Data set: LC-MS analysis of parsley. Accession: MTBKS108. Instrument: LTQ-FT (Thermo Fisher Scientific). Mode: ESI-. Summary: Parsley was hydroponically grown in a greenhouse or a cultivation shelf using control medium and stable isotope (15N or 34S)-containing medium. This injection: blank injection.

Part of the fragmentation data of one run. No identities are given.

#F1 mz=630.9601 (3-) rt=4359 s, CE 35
TALL, >50%: 381.293, 563.261, 586.742, 595.053 | MEDIUM, 15-50%: 219.234, 225.433, 271.356, 281.290, 296.126, 347.405, 369.139, 374.245, 430.881, 431.707, 547.051, 551.674, 557.202, 559.151, 569.399, 583.334, 585.018, 587.344, 593.780, 600.785, 612.284, 613.058 | SHORT, <15%: 461.234, 610.664

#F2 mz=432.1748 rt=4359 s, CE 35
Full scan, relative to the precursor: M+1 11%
TALL, >50%: 413.422 | MEDIUM, 15-50%: 187.101, 275.148, 369.252, 373.311, 388.032, 396.486, 414.315 | SHORT, <15%: 242.985, 257.236, 270.143, 272.229, 281.941, 288.313, 299.938, 301.258, 336.863, 344.015, 357.431, 364.304, 367.275, 368.103, 382.318, 386.165, 390.049, 395.398, 404.317, 415.084

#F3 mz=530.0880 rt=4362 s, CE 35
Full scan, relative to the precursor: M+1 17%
TALL, >50%: 486.105 | MEDIUM, 15-50%: 229.982, 281.004, 380.056, 479.286, 484.010, 485.313 | SHORT, <15%: 202.024, 219.069, 255.152, 259.986, 277.253, 331.138, 366.200, 396.307, 415.449, 434.251, 439.780, 440.406, 443.430, 456.542, 462.021, 471.118, 493.352, 494.319, 511.374, 512.511, 519.810

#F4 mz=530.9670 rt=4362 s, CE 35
TALL, >50%: 331.012, 485.969 | MEDIUM, 15-50%: 202.067, 281.014, 320.018, 379.960, 484.589, 486.980, 512.436 | SHORT, <15%: 229.947, 231.119, 246.198, 356.206, 366.101, 381.020, 434.273, 440.204, 440.870, 441.699, 442.346, 443.432, 445.419, 468.271, 472.355, 473.580, 494.416, 495.987, 519.237

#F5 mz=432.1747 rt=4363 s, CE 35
TALL, >50%: 388.008, 395.337, 414.273 | MEDIUM, 15-50%: 203.055, 270.077, 275.964, 288.925, 369.820, 371.312, 385.048, 385.836, 398.273, 402.090, 406.082 | SHORT, <15%: 243.066, 272.126, 307.995, 321.142, 342.339, 351.268, 358.438, 360.190, 362.322, 381.234, 394.212, 400.469, 411.978, 413.301

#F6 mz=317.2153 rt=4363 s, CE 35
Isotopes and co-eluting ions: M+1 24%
TALL, >50%: 299.224 | SHORT, <15%: 271.018, 301.209

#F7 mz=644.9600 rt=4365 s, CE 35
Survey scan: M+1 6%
TALL, >50%: 581.046 | SHORT, <15%: 598.587, 609.011

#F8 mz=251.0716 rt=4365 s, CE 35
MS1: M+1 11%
TALL, >50%: 207.045, 223.104, 232.910 | MEDIUM, 15-50%: 194.027, 206.178, 222.124, 224.948, 235.005 | SHORT, <15%: 80.040, 97.058, 125.143, 148.809, 153.109, 170.062, 178.185, 179.172, 183.161, 207.949, 209.236, 215.073, 221.082, 231.011

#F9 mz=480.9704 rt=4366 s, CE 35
TALL, >50%: 169.056, 280.996, 464.289 | MEDIUM, 15-50%: 219.061, 245.102, 321.340, 331.106, 366.812, 388.264, 389.000, 421.260, 434.245, 437.372, 444.090, 461.546, 462.263 | SHORT, <15%: 253.234, 266.022, 312.287, 315.376, 353.361, 381.224, 394.909, 407.978, 412.189, 417.161, 445.465, 463.340

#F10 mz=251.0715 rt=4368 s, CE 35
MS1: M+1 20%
TALL, >50%: 207.235, 222.081, 223.199 | MEDIUM, 15-50%: 164.987, 183.104, 194.197, 206.131, 224.208, 233.128, 235.146 | SHORT, <15%: 105.137, 147.052, 154.998, 169.067, 178.156, 180.184, 193.014, 201.000, 205.005, 209.978, 220.977, 231.008

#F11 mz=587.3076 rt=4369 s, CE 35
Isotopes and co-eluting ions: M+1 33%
TALL, >50%: 417.245 | MEDIUM, 15-50%: 431.341, 569.026 | SHORT, <15%: 187.172, 243.034, 261.169, 296.873, 312.906, 513.145, 525.493, 540.864, 543.490, 567.188, 569.670

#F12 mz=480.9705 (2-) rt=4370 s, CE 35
TALL, >50%: 281.028, 463.401 | MEDIUM, 15-50%: 169.100, 208.156, 219.055, 230.986, 282.326, 331.104, 420.448, 422.283, 434.569, 435.229, 437.428, 462.210, 918.307 | SHORT, <15%: 340.154, 352.044, 383.289, 385.522, 396.131, 412.279, 414.916, 419.246, 421.252, 423.725, 445.369, 446.889, 464.324

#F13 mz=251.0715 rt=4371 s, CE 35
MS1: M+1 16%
TALL, >50%: 207.152, 208.060, 223.104 | MEDIUM, 15-50%: 205.974, 209.221, 222.127 | SHORT, <15%: 179.055, 233.104, 235.158

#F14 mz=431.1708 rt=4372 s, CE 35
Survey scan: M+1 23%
TALL, >50%: 168.958, 281.033, 385.200, 413.493, 414.948 | MEDIUM, 15-50%: 142.994, 341.150, 343.102, 353.401, 357.416, 371.237, 373.385, 387.249, 395.193, 397.219, 401.290, 411.146, 412.427 | SHORT, <15%: 243.274, 258.063, 261.170, 283.202, 290.160, 345.228, 356.106, 359.428, 362.085, 369.309

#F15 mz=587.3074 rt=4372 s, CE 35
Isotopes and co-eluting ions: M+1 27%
TALL, >50%: 417.273, 431.313 | MEDIUM, 15-50%: 569.021 | SHORT, <15%: 173.209, 187.064, 225.185, 243.137, 247.136, 261.155, 307.118, 418.149, 524.253, 525.090, 528.898, 541.249, 543.254

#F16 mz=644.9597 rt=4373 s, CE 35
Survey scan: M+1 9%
TALL, >50%: 580.963 | SHORT, <15%: 314.059

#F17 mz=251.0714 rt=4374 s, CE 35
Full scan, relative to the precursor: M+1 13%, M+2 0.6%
TALL, >50%: 207.148, 208.088, 222.153, 223.115 | MEDIUM, 15-50%: 209.076, 224.097 | SHORT, <15%: 149.035, 179.233, 180.167, 181.114, 195.127, 206.047, 234.227

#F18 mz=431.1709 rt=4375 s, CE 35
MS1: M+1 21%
TALL, >50%: 413.055 | MEDIUM, 15-50%: 168.909, 281.065, 392.951 | SHORT, <15%: 179.042, 180.202, 200.169, 231.117, 231.992, 261.083, 289.027, 290.984, 296.943, 297.969, 299.189, 327.370, 331.327, 339.251, 371.338, 375.141, 384.781, 387.332, 394.388, 395.112, 396.351, 402.305, 403.039, 415.349

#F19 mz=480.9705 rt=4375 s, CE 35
TALL, >50%: 280.852, 437.379, 463.058 | MEDIUM, 15-50%: 168.908, 331.182, 333.415, 395.224, 435.112, 436.439, 444.792, 461.093 | SHORT, <15%: 212.961, 219.038, 245.158, 296.220, 297.018, 321.271, 332.003, 381.270, 383.102, 397.283, 409.438, 415.142, 418.481, 439.470, 452.733, 453.464, 459.931

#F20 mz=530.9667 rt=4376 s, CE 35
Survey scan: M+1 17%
TALL, >50%: 281.121, 331.201, 381.071, 486.113, 494.356 | MEDIUM, 15-50%: 201.976, 229.981, 267.060, 309.161, 356.434, 359.310, 374.197, 380.073, 386.419, 398.871, 404.161, 462.182, 465.015, 469.185, 479.342, 484.907, 486.970, 497.003, 501.206, 511.537, 512.480, 513.227, 514.139

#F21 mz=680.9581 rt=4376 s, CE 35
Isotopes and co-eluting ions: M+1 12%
TALL, >50%: 636.499 | MEDIUM, 15-50%: 278.104, 318.955, 331.167, 349.755, 381.167, 620.073, 635.588, 637.522, 638.563, 658.355, 661.066, 662.444 | SHORT, <15%: 218.829, 229.186, 281.210, 298.714, 428.159, 430.878, 466.984, 481.327, 562.606, 583.610, 585.066, 601.564, 618.051, 634.268, 652.942

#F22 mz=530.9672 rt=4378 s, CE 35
TALL, >50%: 281.182, 485.301, 486.134, 487.260, 493.153 | MEDIUM, 15-50%: 166.954, 168.932, 200.113, 202.165, 229.892, 322.207, 331.074, 354.378, 434.476, 441.488, 457.089, 471.744, 483.392, 484.385, 494.185, 495.313, 497.381, 512.122, 513.529 | SHORT, <15%: 301.314, 473.315, 502.308, 516.035

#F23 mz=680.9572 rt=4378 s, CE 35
TALL, >50%: 636.393, 637.469 | MEDIUM, 15-50%: 431.417, 635.043, 645.132 | SHORT, <15%: 250.229, 318.846, 331.089, 392.007, 410.383, 428.430, 444.232, 445.489, 512.146, 513.398, 560.828, 575.528, 598.196, 600.909, 604.910, 621.325, 634.293, 643.302, 644.066, 652.002, 654.323, 657.355, 662.895

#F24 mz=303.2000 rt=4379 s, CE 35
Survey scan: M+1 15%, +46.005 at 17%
TALL, >50%: 285.175 | SHORT, <15%: 287.275

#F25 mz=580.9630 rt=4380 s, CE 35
TALL, >50%: 281.091, 331.073, 381.035, 534.249 | MEDIUM, 15-50%: 169.038, 219.070, 319.159, 431.348, 444.810, 519.244, 535.029, 541.080, 562.556, 563.373, 571.223 | SHORT, <15%: 269.835, 320.028, 382.109, 444.066, 446.167, 490.432, 501.691, 512.190, 517.978, 521.765, 536.087, 538.657, 547.489

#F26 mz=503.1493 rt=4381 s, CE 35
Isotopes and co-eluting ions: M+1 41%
TALL, >50%: 251.149, 457.299, 459.209, 485.081 | MEDIUM, 15-50%: 411.068, 413.375, 435.185 | SHORT, <15%: 183.090, 273.215, 315.199, 329.378, 354.417, 367.042, 372.077, 373.431, 403.231, 411.768, 415.237, 431.864, 436.763, 443.330, 445.741, 458.057, 459.847, 461.067, 463.142, 473.217, 483.195

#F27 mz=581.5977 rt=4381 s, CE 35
TALL, >50%: 281.088, 331.148, 381.087 | MEDIUM, 15-50%: 268.823, 319.165, 411.877, 445.422, 497.424, 521.607, 535.275, 537.233, 541.021, 544.930 | SHORT, <15%: 220.225, 320.127, 341.245, 359.079, 382.091, 431.113, 485.124, 509.411, 513.162, 524.369, 525.597, 538.397, 561.864, 566.034, 571.953

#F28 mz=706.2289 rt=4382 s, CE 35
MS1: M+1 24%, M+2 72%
TALL, >50%: 454.221 | MEDIUM, 15-50%: 455.276, 670.336 | SHORT, <15%: 200.967, 277.165, 419.313, 445.306, 513.417, 642.300, 660.394, 669.370, 682.624

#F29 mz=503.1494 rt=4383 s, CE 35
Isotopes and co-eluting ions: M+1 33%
TALL, >50%: 251.139 | MEDIUM, 15-50%: 411.166, 434.863, 457.014, 459.247, 485.110 | SHORT, <15%: 159.922, 243.003, 303.052, 328.266, 340.311, 385.130, 400.242, 401.727, 415.350, 416.989, 431.739, 433.323, 437.102, 442.107, 442.985, 453.396, 463.674, 465.179, 483.047, 488.446, 497.533

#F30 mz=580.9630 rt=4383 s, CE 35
TALL, >50%: 281.065, 331.121, 380.949 | MEDIUM, 15-50%: 319.070, 534.221, 536.688, 543.113, 562.239, 563.127 | SHORT, <15%: 219.069, 269.073, 282.215, 317.247, 324.995, 335.114, 368.184, 369.160, 376.107, 383.198, 431.056, 455.247, 466.311, 486.261, 495.564, 496.260, 537.561, 552.483, 563.792

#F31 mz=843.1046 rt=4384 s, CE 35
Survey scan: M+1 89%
TALL, >50%: 593.063

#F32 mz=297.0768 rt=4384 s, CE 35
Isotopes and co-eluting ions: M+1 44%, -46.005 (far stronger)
TALL, >50%: 183.067, 183.995, 253.208, 279.153 | MEDIUM, 15-50%: 197.155, 233.237 | SHORT, <15%: 87.080, 100.944, 170.052, 181.214, 207.001, 209.257, 239.206, 239.923, 251.158, 267.009, 277.018, 281.019, 293.291

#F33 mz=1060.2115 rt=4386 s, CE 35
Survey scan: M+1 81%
TALL, >50%: 809.077

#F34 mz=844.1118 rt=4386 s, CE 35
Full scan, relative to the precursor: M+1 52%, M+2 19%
TALL, >50%: 593.110

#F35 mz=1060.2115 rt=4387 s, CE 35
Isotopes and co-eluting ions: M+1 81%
TALL, >50%: 809.214, 810.165

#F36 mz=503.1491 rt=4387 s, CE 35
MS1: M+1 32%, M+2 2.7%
TALL, >50%: 251.142, 252.096 | MEDIUM, 15-50%: 458.129, 459.711, 481.674, 485.652 | SHORT, <15%: 179.166, 270.876, 282.021, 345.225, 376.130, 398.235, 406.084, 412.506, 414.358, 426.366, 431.685, 443.266, 449.454, 460.411, 468.035

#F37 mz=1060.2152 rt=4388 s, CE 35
TALL, >50%: 809.224 | SHORT, <15%: 808.591

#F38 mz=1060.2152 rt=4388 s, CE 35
TALL, >50%: 809.123, 810.148

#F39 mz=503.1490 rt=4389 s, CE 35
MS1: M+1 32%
TALL, >50%: 251.138, 252.061, 486.289 | MEDIUM, 15-50%: 367.158, 404.767, 414.488, 435.923, 458.234, 494.808 | SHORT, <15%: 208.148, 227.056, 260.294, 290.948, 354.335, 355.047, 357.722, 386.114, 432.278, 433.740, 447.688, 457.238, 460.115, 464.747, 484.170, 500.240

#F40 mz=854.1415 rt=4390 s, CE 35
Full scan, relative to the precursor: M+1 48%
TALL, >50%: 602.998, 809.149 | MEDIUM, 15-50%: 558.103, 559.159 | SHORT, <15%: 810.138

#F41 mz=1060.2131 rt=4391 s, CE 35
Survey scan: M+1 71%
TALL, >50%: 809.144

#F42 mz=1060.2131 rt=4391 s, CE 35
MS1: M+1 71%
TALL, >50%: 809.156, 810.255

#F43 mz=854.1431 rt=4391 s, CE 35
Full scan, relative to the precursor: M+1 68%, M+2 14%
TALL, >50%: 603.039, 809.145 | MEDIUM, 15-50%: 558.129, 559.150 | SHORT, <15%: 810.259

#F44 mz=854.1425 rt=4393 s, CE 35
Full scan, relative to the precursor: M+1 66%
TALL, >50%: 603.060, 809.188 | MEDIUM, 15-50%: 558.196, 559.112 | SHORT, <15%: 810.060

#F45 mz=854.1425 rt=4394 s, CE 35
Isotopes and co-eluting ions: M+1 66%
TALL, >50%: 810.060 | MEDIUM, 15-50%: 558.137, 559.121, 560.138, 603.050, 604.131

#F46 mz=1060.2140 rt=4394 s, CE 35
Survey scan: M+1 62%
TALL, >50%: 810.210, 811.215 | MEDIUM, 15-50%: 809.361

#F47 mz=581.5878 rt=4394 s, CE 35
TALL, >50%: 281.071, 331.117, 381.094 | MEDIUM, 15-50%: 268.981, 319.016, 431.045, 535.158, 562.944 | SHORT, <15%: 169.110, 251.209, 313.188, 326.005, 331.816, 339.659, 382.093, 406.185, 453.660, 475.756, 492.778, 493.932, 506.928, 513.498, 521.477, 525.066, 537.294, 545.451, 553.652, 561.299

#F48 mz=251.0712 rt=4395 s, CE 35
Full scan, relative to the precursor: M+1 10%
TALL, >50%: 207.092, 208.064, 221.987, 223.058 | SHORT, <15%: 133.150, 139.085, 180.798, 206.016

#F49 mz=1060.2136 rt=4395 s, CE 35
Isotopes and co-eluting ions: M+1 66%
TALL, >50%: 810.149, 811.175 | MEDIUM, 15-50%: 809.168

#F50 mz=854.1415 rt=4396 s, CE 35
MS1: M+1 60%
TALL, >50%: 810.218 | MEDIUM, 15-50%: 559.155, 560.110, 603.222, 604.077, 809.582 | SHORT, <15%: 558.136, 602.458, 811.165

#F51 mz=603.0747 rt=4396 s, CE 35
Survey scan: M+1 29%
TALL, >50%: 559.177
